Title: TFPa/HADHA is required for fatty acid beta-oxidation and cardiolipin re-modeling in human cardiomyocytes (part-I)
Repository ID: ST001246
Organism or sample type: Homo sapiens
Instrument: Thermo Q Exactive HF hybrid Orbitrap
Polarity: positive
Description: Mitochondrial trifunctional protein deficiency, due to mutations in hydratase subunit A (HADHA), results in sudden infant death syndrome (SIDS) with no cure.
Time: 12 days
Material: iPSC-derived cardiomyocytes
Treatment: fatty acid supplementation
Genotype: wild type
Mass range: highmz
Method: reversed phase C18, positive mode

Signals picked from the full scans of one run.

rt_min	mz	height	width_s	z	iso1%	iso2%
10.75	1325.1925	3.7e5	6	1	54	18
10.75	1532.3564	2.7e5	5	1	118	64
10.75	1322.2441	2.1e5	5	-	-	-
10.75	1782.5084	7.7e4	7	-	-	-
10.75	1949.7795	6.1e4	3	1	81	46
10.75	1860.4471	5.5e4	3	-	-	-
10.75	1298.1723	2.4e5	6	-	-	-
10.75	1800.4816	2.4e5	4	-	-	-
10.75	1798.4759	2.2e5	5	-	-	-
10.75	1827.4988	1.2e5	3	1	52	30
10.75	1756.4948	8.5e4	6	1	125	-
10.75	1802.4806	8.2e4	4	-	-	-
10.75	1746.5474	5.2e4	4	-	-	-
10.75	1741.8074	5.0e4	5	-	-	-
10.75	1974.7902	4.1e4	1	1	118	-
10.76	1856.4326	4.8e4	7	-	-	-
10.76	1810.5332	4.0e4	5	-	-	-
10.76	1759.5040	3.8e4	1	-	-	-
10.76	1535.3642	6.8e4	5	1	29	-
10.76	1858.4447	6.4e4	6	1	87	-
10.76	1272.1564	4.5e4	4	1	95	-
10.77	1299.1760	2.5e5	6	1	51	17
10.77	1559.3761	1.5e5	3	-	-	-
10.77	1824.4966	1.3e5	4	1	149	-
10.77	1851.5179	1.3e5	4	-	-	-
10.77	1783.5119	9.8e4	6	1	62	-
10.77	1882.4559	5.8e4	4	-	-	-
10.77	1887.4686	5.1e4	3	-	-	-
10.77	1854.5215	5.0e4	3	1	45	-
10.77	1941.4179	4.0e4	3	-	-	-
10.77	1345.2497	6.2e4	4	1	101	56
10.77	1350.2050	4.6e4	4	1	88	-
10.78	1813.6163	2.0e5	4	1	121	77
10.78	1558.3708	1.3e5	4	-	-	-
10.78	1852.5196	1.2e5	4	1	72	-
10.78	1850.5112	9.2e4	4	-	-	-
10.78	1560.3805	8.4e4	4	1	36	-
10.78	1498.4101	8.4e4	4	1	131	-
10.78	1883.4589	6.9e4	4	1	125	105
10.78	1273.0375	5.0e4	5	-	-	-
